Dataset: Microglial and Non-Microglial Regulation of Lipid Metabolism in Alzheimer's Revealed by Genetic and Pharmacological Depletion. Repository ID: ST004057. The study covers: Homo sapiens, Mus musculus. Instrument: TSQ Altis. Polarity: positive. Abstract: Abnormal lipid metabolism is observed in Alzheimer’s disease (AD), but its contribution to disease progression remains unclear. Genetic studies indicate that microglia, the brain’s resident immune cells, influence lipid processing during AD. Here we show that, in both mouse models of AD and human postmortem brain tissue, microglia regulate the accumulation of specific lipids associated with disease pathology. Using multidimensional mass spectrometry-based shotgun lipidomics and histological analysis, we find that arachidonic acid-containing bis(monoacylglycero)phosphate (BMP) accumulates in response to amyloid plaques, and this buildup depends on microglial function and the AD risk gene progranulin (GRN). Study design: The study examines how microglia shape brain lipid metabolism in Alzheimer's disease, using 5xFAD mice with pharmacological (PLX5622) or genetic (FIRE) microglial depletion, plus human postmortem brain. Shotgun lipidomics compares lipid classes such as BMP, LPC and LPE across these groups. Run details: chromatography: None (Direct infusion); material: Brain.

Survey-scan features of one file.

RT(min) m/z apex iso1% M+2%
6.10 726.6 3.5e5 - -
6.10 648.1 3.1e5 - -
6.11 925.4 4.5e5 66 -
6.11 746.1 3.3e5 - -
6.13 752.7 5.4e5 - -
6.13 851.7 3.5e5 - -
6.13 605.6 3.4e5 - -
6.13 667.8 3.2e5 - -
6.13 665.0 3.2e5 - -
6.13 634.5 3.0e5 - -
6.14 721.4 5.5e5 - -
6.14 779.0 4.9e5 - -
6.14 649.3 3.7e5 - -
6.15 703.4 6.3e5 - -
6.15 726.8 3.7e5 - -
6.15 705.4 3.5e5 - -
6.15 612.6 3.0e5 - -
6.15 966.5 2.8e5 - -
6.17 640.3 7.1e5 - -
6.17 974.6 5.0e5 86 -
6.17 906.5 2.9e5 89 -
6.18 688.3 5.4e5 - -
6.18 748.4 4.4e5 - -
6.18 915.5 3.2e5 - -
6.18 621.8 3.0e5 - -
6.18 749.0 2.9e5 - -
6.19 667.2 6.9e5 - -
6.19 666.5 5.4e5 - -
6.19 779.8 4.6e5 - -
6.21 674.8 5.5e5 - -
6.21 730.7 4.9e5 - -
6.21 882.5 3.5e5 - -
6.21 845.9 2.9e5 - -
6.22 864.5 5.0e5 - -
6.22 749.4 4.1e5 - -
6.22 759.7 3.5e5 - -
6.22 664.3 3.3e5 - -
6.22 678.3 3.2e5 - -
6.22 717.7 3.1e5 - -
6.22 913.9 2.9e5 - -
